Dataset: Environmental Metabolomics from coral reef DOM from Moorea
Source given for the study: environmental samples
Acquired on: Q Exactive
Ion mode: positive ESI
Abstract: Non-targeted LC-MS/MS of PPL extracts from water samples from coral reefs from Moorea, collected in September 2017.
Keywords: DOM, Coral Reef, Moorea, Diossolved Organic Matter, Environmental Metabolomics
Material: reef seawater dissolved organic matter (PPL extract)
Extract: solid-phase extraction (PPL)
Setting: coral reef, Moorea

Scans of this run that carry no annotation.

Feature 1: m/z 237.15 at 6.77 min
93.070 / 7; 107.086 / 7; 109.065 / 6
110.073 / 7; 119.086 / 7; 131.086 / 9
133.101 / 8; 135.081 / 7; 135.117 / 8
145.101 / 6; 149.096 / 8; 159.081 / 7
159.117 / 17; 161.096 / 7; 163.076 / 11
177.091 / 12; 177.127 / 11; 181.086 / 7
191.107 / 8; 205.050 / 7; 219.138 / 22
237.149 / 100

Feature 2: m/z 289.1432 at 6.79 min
93.070 / 36; 105.070 / 20; 107.086 / 15
119.086 / 17; 143.086 / 17; 145.101 / 16
149.060 / 46; 151.076 / 38; 155.086 / 19
157.102 / 16; 169.101 / 17; 173.096 / 17
197.133 / 33; 215.143 / 40; 225.128 / 35
227.143 / 19; 229.123 / 16; 229.160 / 16
243.138 / 53; 271.133 / 83; 271.169 / 25
289.143 / 100

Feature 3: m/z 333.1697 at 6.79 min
131.086 / 33; 143.086 / 24; 145.101 / 34
157.101 / 27; 159.117 / 20; 169.101 / 35
171.117 / 29; 173.096 / 22; 183.117 / 29
185.133 / 38; 187.112 / 18; 187.148 / 32
195.117 / 24; 209.133 / 23; 211.148 / 51
213.127 / 29; 227.143 / 35; 229.159 / 100
255.138 / 37; 273.148 / 28; 289.180 / 30
333.169 / 44

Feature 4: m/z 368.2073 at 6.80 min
131.086 / 27; 143.086 / 20; 145.101 / 35
157.101 / 20; 169.101 / 31; 171.117 / 24
173.096 / 18; 183.117 / 27; 185.133 / 36
187.148 / 30; 195.117 / 20; 209.133 / 23
211.148 / 48; 213.128 / 27; 227.143 / 34
229.159 / 100; 237.128 / 19; 255.138 / 33
273.149 / 34; 289.180 / 33; 333.170 / 36
351.181 / 25

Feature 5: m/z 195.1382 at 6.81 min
79.055 / 5; 85.065 / 9; 93.070 / 18
95.086 / 5; 105.070 / 4; 107.086 / 22
109.101 / 14; 111.081 / 11; 119.086 / 21
121.065 / 5; 121.101 / 80; 135.081 / 15
135.117 / 28; 137.096 / 100; 149.024 / 13
149.096 / 5; 149.133 / 23; 159.117 / 9
163.076 / 6; 177.092 / 5; 177.128 / 32
195.138 / 36

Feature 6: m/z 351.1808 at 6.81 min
107.086 / 42; 119.086 / 45; 131.086 / 59
133.101 / 42; 143.086 / 43; 145.101 / 73
157.101 / 71; 159.117 / 43; 161.096 / 42
171.117 / 54; 173.096 / 43; 185.133 / 51
187.112 / 48; 213.127 / 54; 227.143 / 45
229.159 / 44; 255.138 / 51; 273.149 / 56
287.164 / 56; 315.159 / 46; 333.170 / 72
351.180 / 100

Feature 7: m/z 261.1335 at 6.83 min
95.086 / 56; 99.008 / 73; 105.070 / 79
107.086 / 54; 119.086 / 70; 131.086 / 69
133.101 / 60; 145.102 / 75; 157.102 / 55
159.081 / 59; 159.117 / 79; 161.097 / 63
173.097 / 75; 173.133 / 66; 187.075 / 53
187.112 / 64; 201.091 / 82; 201.128 / 100
215.105 / 69; 215.143 / 82; 216.139 / 97
243.137 / 90

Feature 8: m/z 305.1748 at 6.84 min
105.070 / 24; 119.086 / 23; 131.086 / 25
143.086 / 27; 145.101 / 26; 157.101 / 34
159.117 / 29; 171.117 / 29; 185.096 / 29
185.133 / 30; 189.091 / 29; 195.117 / 28
199.112 / 25; 199.149 / 26; 213.128 / 39
227.143 / 55; 231.101 / 31; 245.154 / 38
259.168 / 26; 269.154 / 26; 287.165 / 69
305.174 / 100

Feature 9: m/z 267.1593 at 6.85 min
95.086 / 31; 99.044 / 16; 105.070 / 16
107.086 / 14; 119.086 / 38; 133.101 / 50
151.076 / 69; 161.096 / 24; 161.133 / 24
163.076 / 14; 171.117 / 16; 175.112 / 14
179.107 / 16; 189.128 / 100; 193.086 / 46
207.102 / 15; 207.138 / 32; 211.097 / 25
217.123 / 47; 235.133 / 49; 249.149 / 54
267.159 / 84

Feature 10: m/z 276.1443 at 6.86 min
87.044 / 24; 155.071 / 100; 173.081 / 20
191.092 / 3; 241.107 / 10; 259.118 / 45
276.144 / 12

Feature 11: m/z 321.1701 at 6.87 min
107.086 / 21; 119.086 / 24; 123.081 / 40
137.096 / 30; 145.101 / 21; 157.102 / 23
159.092 / 28; 159.117 / 24; 173.096 / 23
173.133 / 22; 187.112 / 22; 197.133 / 24
201.092 / 20; 201.128 / 35; 215.143 / 27
243.138 / 47; 257.154 / 32; 261.149 / 34
275.164 / 23; 285.149 / 52; 303.159 / 63
321.169 / 100

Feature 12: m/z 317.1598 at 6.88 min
87.044 / 11; 101.024 / 8; 111.008 / 7
119.034 / 6; 119.086 / 6; 129.018 / 100
133.101 / 7; 139.003 / 41; 143.034 / 55
145.102 / 6; 157.013 / 47; 157.102 / 6
171.029 / 36; 171.117 / 6; 183.066 / 26
183.117 / 6; 185.081 / 57; 187.060 / 6
215.090 / 6; 217.106 / 8; 271.171 / 6
299.152 / 7

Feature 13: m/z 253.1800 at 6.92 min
95.086 / 5; 105.070 / 6; 107.086 / 6
109.101 / 6; 119.086 / 9; 133.101 / 9
135.081 / 5; 147.117 / 5; 151.076 / 6
153.091 / 5; 161.097 / 6; 175.112 / 7
179.107 / 14; 189.128 / 8; 193.086 / 5
193.122 / 5; 197.117 / 6; 207.138 / 5
217.123 / 6; 235.133 / 8; 235.170 / 15
253.179 / 100

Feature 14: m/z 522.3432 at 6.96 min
81.070 / 3; 82.065 / 2; 91.054 / 2
93.070 / 5; 95.049 / 2; 95.086 / 2
99.045 / 1; 105.070 / 2; 107.086 / 2
109.065 / 2; 110.097 / 48; 119.086 / 2
133.065 / 1; 135.081 / 2; 145.101 / 1
150.128 / 2; 416.316 / 6; 434.328 / 17
447.348 / 1; 486.322 / 5; 504.333 / 18
522.344 / 100

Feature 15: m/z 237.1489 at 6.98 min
81.070 / 11; 83.049 / 20; 107.086 / 10
111.044 / 100; 119.086 / 20; 121.065 / 8
121.101 / 25; 131.086 / 11; 133.101 / 13
135.081 / 12; 145.101 / 8; 149.096 / 10
159.117 / 29; 163.076 / 12; 163.112 / 8
173.133 / 9; 177.091 / 16; 177.127 / 11
179.107 / 15; 191.143 / 9; 219.138 / 25
237.148 / 41

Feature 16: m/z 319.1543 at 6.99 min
93.070 / 21; 129.019 / 26; 131.085 / 19
135.081 / 24; 145.101 / 24; 157.102 / 28
171.117 / 27; 185.133 / 25; 195.117 / 21
199.112 / 43; 213.128 / 44; 227.143 / 25
241.123 / 70; 245.117 / 46; 255.138 / 64
259.134 / 33; 273.149 / 35; 283.133 / 28
287.130 / 19; 301.143 / 100; 301.180 / 30
319.153 / 94

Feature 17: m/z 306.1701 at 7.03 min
75.044 / 8; 93.070 / 7; 105.070 / 4
107.086 / 2; 143.086 / 3; 149.060 / 13
151.075 / 12; 155.085 / 2; 161.096 / 3
193.123 / 8; 197.133 / 14; 199.148 / 6
207.117 / 3; 211.112 / 3; 215.144 / 12
225.128 / 24; 227.143 / 13; 243.138 / 32
253.123 / 7; 271.133 / 100; 289.144 / 66
306.173 / 8

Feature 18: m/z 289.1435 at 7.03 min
93.070 / 38; 105.070 / 29; 107.086 / 26
109.065 / 25; 119.086 / 26; 143.086 / 24
145.101 / 24; 149.060 / 45; 151.076 / 29
155.086 / 26; 169.101 / 24; 173.096 / 25
183.117 / 29; 197.133 / 59; 215.144 / 52
225.128 / 70; 227.143 / 33; 243.138 / 99
253.123 / 24; 271.133 / 94; 271.169 / 25
289.143 / 100

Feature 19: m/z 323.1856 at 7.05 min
119.086 / 45; 131.086 / 47; 145.102 / 63
157.101 / 68; 159.117 / 42; 171.117 / 48
185.133 / 55; 199.148 / 57; 203.107 / 45
209.081 / 72; 213.128 / 44; 217.123 / 47
227.143 / 64; 245.118 / 48; 245.154 / 65
259.085 / 56; 273.148 / 58; 287.164 / 44
291.159 / 42; 305.138 / 56; 305.175 / 77
323.185 / 100

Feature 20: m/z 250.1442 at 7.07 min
79.055 / 1; 94.065 / 2; 97.065 / 18
105.070 / 58; 134.097 / 9; 148.112 / 2
162.091 / 11; 162.128 / 8; 172.112 / 4
176.107 / 3; 190.123 / 42; 191.131 / 7
232.132 / 3; 248.143 / 2; 250.141 / 100

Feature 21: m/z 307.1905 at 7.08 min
81.070 / 6; 109.065 / 10; 119.086 / 5
123.081 / 15; 127.075 / 5; 145.102 / 7
147.081 / 5; 151.076 / 100; 159.117 / 5
187.112 / 6; 189.128 / 29; 207.138 / 44
213.127 / 5; 229.123 / 5; 231.138 / 5
243.138 / 6; 249.148 / 5; 271.170 / 7
272.136 / 6; 289.145 / 6; 289.180 / 11
307.190 / 27

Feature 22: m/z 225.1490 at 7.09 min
81.070 / 8; 85.065 / 8; 93.070 / 7
95.086 / 11; 99.044 / 9; 105.070 / 9
107.086 / 17; 109.101 / 100; 113.060 / 6
119.086 / 11; 121.101 / 20; 123.081 / 8
131.086 / 8; 137.096 / 6; 147.117 / 23
149.096 / 32; 161.133 / 8; 165.091 / 18
165.128 / 16; 189.128 / 17; 207.138 / 23
225.149 / 35

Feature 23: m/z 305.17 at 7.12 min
81.070 / 18; 107.086 / 18; 119.086 / 19
131.086 / 21; 143.086 / 21; 145.101 / 25
151.076 / 31; 157.102 / 29; 171.117 / 19
185.133 / 27; 195.117 / 20; 199.148 / 23
207.138 / 18; 209.133 / 20; 213.128 / 22
224.116 / 17; 227.143 / 37; 245.117 / 19
245.153 / 22; 259.170 / 19; 287.164 / 40
305.174 / 100

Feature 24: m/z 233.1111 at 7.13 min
83.086 / 3; 151.033 / 65; 233.111 / 100

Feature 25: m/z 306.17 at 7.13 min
81.070 / 5; 93.070 / 12; 105.070 / 6
107.086 / 3; 119.049 / 4; 121.065 / 3
143.086 / 5; 147.044 / 7; 149.060 / 2
151.076 / 9; 157.102 / 3; 197.096 / 2
197.133 / 8; 199.148 / 3; 207.117 / 9
215.143 / 8; 225.128 / 34; 243.138 / 28
253.122 / 3; 271.133 / 31; 289.143 / 100
306.170 / 5

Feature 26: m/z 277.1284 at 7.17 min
101.023 / 13; 111.008 / 3; 119.034 / 12
129.018 / 100; 139.003 / 6; 143.034 / 79
157.013 / 3; 171.029 / 4; 185.081 / 50
217.107 / 4

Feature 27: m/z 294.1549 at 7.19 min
101.023 / 9; 111.008 / 2; 119.034 / 7
129.018 / 93; 139.003 / 4; 143.034 / 100
157.014 / 3; 171.029 / 6; 175.060 / 8
185.081 / 93; 217.107 / 34

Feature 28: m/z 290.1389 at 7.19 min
133.029 / 19; 135.044 / 7; 138.128 / 38
181.102 / 2; 194.073 / 2; 209.096 / 100
227.107 / 32; 255.102 / 11; 273.112 / 62
290.140 / 5

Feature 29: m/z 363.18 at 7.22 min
105.070 / 18; 107.086 / 18; 109.065 / 16
119.086 / 18; 121.101 / 16; 133.101 / 17
135.081 / 18; 145.102 / 20; 157.102 / 21
173.097 / 16; 187.112 / 18; 197.133 / 16
225.127 / 16; 243.138 / 17; 257.155 / 19
285.149 / 22; 299.164 / 28; 303.159 / 19
317.175 / 23; 327.159 / 22; 345.170 / 50
363.180 / 100

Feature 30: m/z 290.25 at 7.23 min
93.070 / 4; 107.086 / 3; 133.029 / 13
135.044 / 6; 138.128 / 50; 153.091 / 3
181.086 / 6; 193.101 / 7; 195.101 / 4
209.097 / 81; 211.112 / 5; 213.112 / 5
223.133 / 3; 226.132 / 4; 227.107 / 27
241.108 / 9; 244.141 / 4; 255.101 / 10
272.169 / 3; 272.235 / 3; 273.112 / 51
290.248 / 100

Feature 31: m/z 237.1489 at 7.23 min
107.086 / 3; 119.086 / 2; 121.101 / 3
125.024 / 26; 131.086 / 3; 133.101 / 3
135.081 / 3; 137.096 / 5; 145.102 / 3
149.097 / 3; 159.081 / 2; 159.117 / 4
163.112 / 5; 177.091 / 4; 177.128 / 4
179.107 / 7; 191.144 / 2; 199.097 / 100
205.123 / 3; 219.140 / 4; 219.175 / 16
237.149 / 67

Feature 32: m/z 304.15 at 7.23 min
147.044 / 22; 149.060 / 13; 155.086 / 3
173.060 / 2; 195.117 / 3; 197.096 / 3
197.133 / 12; 207.117 / 3; 208.088 / 6
223.112 / 100; 225.128 / 43; 237.113 / 2
241.123 / 28; 251.107 / 2; 269.117 / 56
287.128 / 82

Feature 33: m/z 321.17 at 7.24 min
105.070 / 21; 107.086 / 39; 119.086 / 24
121.101 / 27; 145.102 / 30; 157.101 / 25
159.117 / 26; 173.096 / 28; 183.117 / 26
197.133 / 20; 215.108 / 21; 215.143 / 24
225.128 / 23; 229.123 / 22; 243.138 / 45
257.154 / 32; 261.040 / 25; 271.133 / 21
275.165 / 40; 285.149 / 26; 303.159 / 62
321.169 / 100

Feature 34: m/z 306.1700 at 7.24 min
81.070 / 7; 93.070 / 9; 105.070 / 8
107.086 / 3; 119.049 / 3; 143.086 / 5
147.044 / 4; 149.060 / 2; 151.076 / 7
155.087 / 2; 157.102 / 3; 197.097 / 3
197.133 / 8; 199.149 / 5; 207.117 / 9
215.143 / 7; 225.128 / 37; 243.138 / 30
253.123 / 2; 271.133 / 28; 289.144 / 100
306.173 / 7

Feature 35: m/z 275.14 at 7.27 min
105.070 / 5; 119.086 / 6; 138.055 / 48
138.092 / 24; 143.086 / 5; 145.102 / 5
157.101 / 5; 159.117 / 5; 164.071 / 7
169.101 / 6; 171.117 / 5; 197.133 / 7
202.086 / 8; 202.123 / 6; 215.143 / 5
229.136 / 30; 230.118 / 19; 247.181 / 18
257.127 / 6; 257.155 / 9; 258.113 / 100
275.138 / 32

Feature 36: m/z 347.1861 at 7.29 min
93.070 / 17; 107.086 / 17; 119.086 / 20
135.080 / 16; 145.102 / 18; 157.102 / 18
159.117 / 18; 161.096 / 17; 171.117 / 21
199.111 / 17; 213.127 / 16; 227.106 / 18
241.159 / 18; 255.139 / 20; 269.155 / 17
283.169 / 28; 287.164 / 17; 301.180 / 22
311.164 / 26; 329.138 / 16; 329.175 / 45
347.185 / 100

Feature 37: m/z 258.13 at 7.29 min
174.128 / 7; 184.111 / 6; 185.116 / 9
198.087 / 8; 199.113 / 5; 201.099 / 11
202.124 / 13; 202.143 / 9; 212.108 / 9
213.111 / 22; 214.070 / 7; 215.111 / 7
228.088 / 11; 229.093 / 43; 230.101 / 29
230.119 / 20; 230.138 / 62; 240.122 / 7
241.106 / 8; 242.102 / 14; 243.109 / 62
258.133 / 100

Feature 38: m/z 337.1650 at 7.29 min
97.029 / 31; 119.086 / 21; 145.101 / 21
151.076 / 40; 157.101 / 27; 171.117 / 30
175.112 / 21; 185.133 / 22; 189.128 / 22
199.112 / 23; 213.128 / 36; 217.122 / 25
227.144 / 24; 231.139 / 23; 235.133 / 100
241.123 / 31; 259.133 / 33; 273.149 / 43
277.142 / 22; 319.154 / 39; 319.191 / 24
337.163 / 62

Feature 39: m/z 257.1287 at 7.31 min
164.079 / 2; 184.112 / 8; 186.114 / 2
197.083 / 6; 200.094 / 11; 201.103 / 3
201.139 / 9; 211.087 / 3; 212.107 / 20
213.066 / 7; 213.102 / 3; 214.107 / 6
224.094 / 2; 227.082 / 5; 228.089 / 40
229.098 / 34; 229.134 / 58; 239.119 / 6
240.102 / 7; 241.097 / 9; 242.105 / 58
257.129 / 100

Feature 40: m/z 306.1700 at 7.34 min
88.076 / 5; 93.070 / 3; 105.070 / 3
147.044 / 2; 151.076 / 2; 197.133 / 6
203.143 / 3; 207.117 / 4; 215.143 / 2
219.175 / 100; 225.128 / 14; 243.138 / 9
253.122 / 2; 271.133 / 21; 289.143 / 25
306.170 / 3

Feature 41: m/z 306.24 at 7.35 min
88.076 / 5; 93.070 / 3; 105.070 / 3
147.044 / 2; 151.076 / 2; 197.133 / 5
203.143 / 3; 207.117 / 4; 215.144 / 2
219.175 / 100; 225.128 / 13; 243.138 / 9
271.133 / 19; 289.143 / 23

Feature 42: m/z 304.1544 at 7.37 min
147.044 / 21; 149.060 / 13; 155.086 / 3
173.060 / 2; 177.091 / 2; 195.117 / 3
197.096 / 4; 197.133 / 17; 207.117 / 3
208.089 / 6; 223.112 / 100; 225.128 / 49
241.123 / 34; 251.107 / 4; 255.123 / 2
269.117 / 72; 287.128 / 67; 304.155 / 7

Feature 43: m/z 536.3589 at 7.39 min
81.070 / 2; 82.065 / 1; 91.054 / 2
93.070 / 5; 95.049 / 2; 95.086 / 2
99.044 / 2; 105.070 / 2; 107.086 / 1
109.065 / 2; 110.097 / 54; 119.086 / 2
121.102 / 2; 135.081 / 2; 147.117 / 1
149.096 / 1; 151.076 / 2; 430.332 / 5
448.343 / 14; 500.338 / 3; 518.348 / 16
536.359 / 100

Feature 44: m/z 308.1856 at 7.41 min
81.070 / 3; 93.070 / 9; 99.081 / 3
107.086 / 4; 113.060 / 9; 115.075 / 3
123.081 / 2; 151.076 / 12; 153.091 / 29
157.122 / 9; 171.081 / 4; 177.091 / 2
199.149 / 3; 217.159 / 9; 227.143 / 13
245.154 / 34; 255.138 / 3; 273.149 / 40
291.159 / 100; 291.215 / 4; 308.189 / 7

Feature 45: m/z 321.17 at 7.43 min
95.086 / 30; 105.070 / 28; 107.086 / 37
109.065 / 29; 119.086 / 29; 121.101 / 27
133.101 / 27; 145.101 / 34; 157.101 / 36
159.117 / 34; 173.097 / 29; 173.133 / 27
197.132 / 29; 215.143 / 29; 243.139 / 43
257.154 / 35; 261.149 / 43; 275.164 / 32
285.149 / 29; 303.159 / 65; 303.196 / 28
321.169 / 100

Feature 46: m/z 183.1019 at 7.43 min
79.055 / 2; 81.070 / 7; 91.054 / 4
93.070 / 8; 95.086 / 6; 105.070 / 3
107.086 / 14; 109.065 / 9; 109.101 / 5
113.964 / 3; 119.086 / 7; 123.081 / 11
123.117 / 5; 125.096 / 11; 131.974 / 2
133.101 / 3; 137.096 / 2; 141.091 / 2
151.112 / 8; 155.107 / 2; 165.091 / 2
183.102 / 100

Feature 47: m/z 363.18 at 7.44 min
107.086 / 25; 119.086 / 27; 133.101 / 22
145.101 / 25; 157.102 / 21; 159.117 / 20
171.117 / 23; 173.096 / 22; 183.117 / 21
197.132 / 23; 215.108 / 22; 229.123 / 20
243.138 / 22; 257.154 / 23; 285.149 / 25
299.164 / 33; 303.159 / 22; 317.176 / 32
327.159 / 25; 331.155 / 20; 345.170 / 47
363.180 / 100

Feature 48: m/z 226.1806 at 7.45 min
81.070 / 3; 83.086 / 4; 84.960 / 3
93.070 / 2; 95.086 / 2; 108.089 / 2
109.065 / 2; 109.101 / 2; 110.096 / 4
134.105 / 2; 137.133 / 2; 138.091 / 4
143.997 / 2; 144.175 / 3; 162.008 / 3
162.136 / 2; 165.128 / 2; 180.175 / 15
198.186 / 2; 208.143 / 2; 208.170 / 48
226.181 / 100

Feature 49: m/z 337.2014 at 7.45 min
97.029 / 37; 107.086 / 6; 119.086 / 5
123.081 / 7; 123.117 / 6; 129.055 / 7
151.076 / 34; 161.096 / 7; 171.117 / 6
175.112 / 7; 189.128 / 14; 207.138 / 18
213.128 / 6; 217.123 / 7; 227.143 / 6
235.133 / 100; 273.149 / 6; 287.164 / 6
305.175 / 11; 319.154 / 6; 319.191 / 7
337.201 / 87

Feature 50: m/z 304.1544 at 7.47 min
147.044 / 57; 149.060 / 12; 161.060 / 2
173.060 / 5; 197.133 / 4; 208.089 / 4
223.112 / 74; 225.128 / 3; 241.123 / 41
251.107 / 2; 269.117 / 40; 287.128 / 100
304.154 / 3

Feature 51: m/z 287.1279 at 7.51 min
81.070 / 14; 107.086 / 13; 119.086 / 14
131.086 / 20; 135.081 / 18; 147.044 / 60
149.060 / 24; 149.097 / 14; 177.091 / 47
195.117 / 16; 205.086 / 14; 209.118 / 23
209.133 / 15; 213.128 / 20; 223.112 / 100
225.128 / 18; 227.146 / 16; 241.123 / 43
259.144 / 16; 269.092 / 22; 269.118 / 29
269.152 / 15

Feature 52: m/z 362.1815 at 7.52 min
83.049 / 3; 101.060 / 2; 111.044 / 9
129.055 / 2; 155.070 / 57; 173.081 / 44
217.107 / 24; 345.155 / 100

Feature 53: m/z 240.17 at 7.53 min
105.034 / 70; 106.037 / 82; 117.091 / 3
118.094 / 2; 163.076 / 32; 164.079 / 100

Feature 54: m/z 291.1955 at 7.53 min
81.070 / 21; 93.070 / 20; 95.086 / 16
105.070 / 18; 107.086 / 34; 115.075 / 15
119.086 / 33; 121.101 / 30; 131.086 / 15
133.101 / 35; 143.086 / 15; 145.101 / 36
157.101 / 47; 159.117 / 19; 171.117 / 25
199.148 / 25; 213.164 / 100; 231.175 / 19
241.159 / 34; 259.169 / 75; 273.185 / 18
291.195 / 24

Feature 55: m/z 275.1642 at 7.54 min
105.070 / 6; 119.086 / 7; 133.101 / 11
143.086 / 7; 147.081 / 6; 157.101 / 9
159.081 / 6; 161.096 / 30; 169.101 / 5
173.096 / 8; 175.112 / 5; 183.117 / 5
197.133 / 20; 211.148 / 9; 213.129 / 6
213.164 / 19; 215.143 / 10; 229.159 / 10
231.174 / 8; 239.143 / 11; 257.154 / 22
275.164 / 100

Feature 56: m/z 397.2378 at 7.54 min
81.070 / 5; 105.070 / 6; 119.086 / 7
123.080 / 5; 131.086 / 6; 133.101 / 7
135.080 / 5; 143.086 / 6; 145.101 / 9
147.081 / 6; 151.076 / 13; 157.101 / 5
159.081 / 8; 161.096 / 6; 165.091 / 8
171.117 / 16; 177.091 / 5; 189.127 / 6
199.112 / 10; 217.123 / 7; 379.227 / 7
397.238 / 100

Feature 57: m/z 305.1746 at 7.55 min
81.070 / 33; 93.070 / 24; 95.086 / 98
119.086 / 31; 123.080 / 33; 131.086 / 23
143.086 / 28; 151.076 / 28; 157.101 / 35
171.117 / 24; 185.133 / 34; 195.117 / 39
199.148 / 35; 209.133 / 59; 213.128 / 43
227.143 / 100; 237.128 / 28; 245.154 / 37
255.138 / 97; 273.149 / 61; 287.164 / 89
305.174 / 100

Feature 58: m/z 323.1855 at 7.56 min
81.070 / 34; 85.065 / 25; 95.049 / 30
97.065 / 23; 107.086 / 24; 109.065 / 29
119.086 / 32; 125.060 / 26; 127.076 / 46
143.086 / 24; 147.081 / 27; 157.101 / 49
171.117 / 24; 185.133 / 39; 195.117 / 57
199.148 / 24; 209.133 / 100; 213.128 / 33
227.143 / 94; 237.128 / 26; 255.138 / 72
287.164 / 33

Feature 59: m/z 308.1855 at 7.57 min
93.070 / 11; 107.086 / 6; 113.060 / 9
123.080 / 3; 135.081 / 3; 151.076 / 16
153.091 / 36; 171.081 / 8; 173.096 / 4
177.091 / 3; 199.148 / 7; 201.076 / 3
201.164 / 3; 209.133 / 3; 217.159 / 12
227.143 / 40; 229.159 / 3; 245.154 / 42
255.138 / 8; 273.149 / 100; 291.159 / 97
308.184 / 14

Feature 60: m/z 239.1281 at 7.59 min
83.049 / 3; 95.049 / 2; 105.034 / 100
117.055 / 26; 119.086 / 2; 121.101 / 3
123.081 / 3; 133.101 / 3; 149.060 / 57
161.096 / 3; 163.076 / 30; 163.112 / 3
175.112 / 2; 179.107 / 6; 193.122 / 3
197.117 / 4; 221.118 / 3; 239.127 / 5

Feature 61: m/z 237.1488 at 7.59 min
93.070 / 6; 97.065 / 4; 107.086 / 5
113.060 / 7; 121.101 / 4; 123.081 / 33
124.088 / 5; 125.096 / 16; 133.101 / 4
135.117 / 7; 145.101 / 9; 149.133 / 5
159.117 / 8; 163.112 / 6; 177.092 / 5
177.128 / 16; 187.112 / 5; 193.123 / 5
205.123 / 10; 219.102 / 6; 219.138 / 11
237.149 / 100

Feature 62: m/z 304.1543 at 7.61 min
147.044 / 65; 149.060 / 12; 161.060 / 2
173.060 / 5; 175.016 / 18; 195.117 / 5
197.096 / 5; 197.133 / 14; 207.117 / 3
208.088 / 6; 223.112 / 100; 225.128 / 5
231.078 / 15; 241.123 / 51; 251.107 / 7
269.117 / 85; 287.128 / 93; 304.154 / 6

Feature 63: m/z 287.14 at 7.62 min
81.070 / 2; 91.054 / 2; 105.070 / 3
107.086 / 3; 131.086 / 3; 147.044 / 47
149.060 / 8; 173.060 / 5; 175.016 / 100
177.091 / 4; 185.133 / 3; 195.117 / 5
197.097 / 4; 197.133 / 6; 208.089 / 9
213.128 / 3; 223.112 / 55; 227.144 / 3
231.079 / 25; 241.123 / 20; 251.111 / 4
269.118 / 13
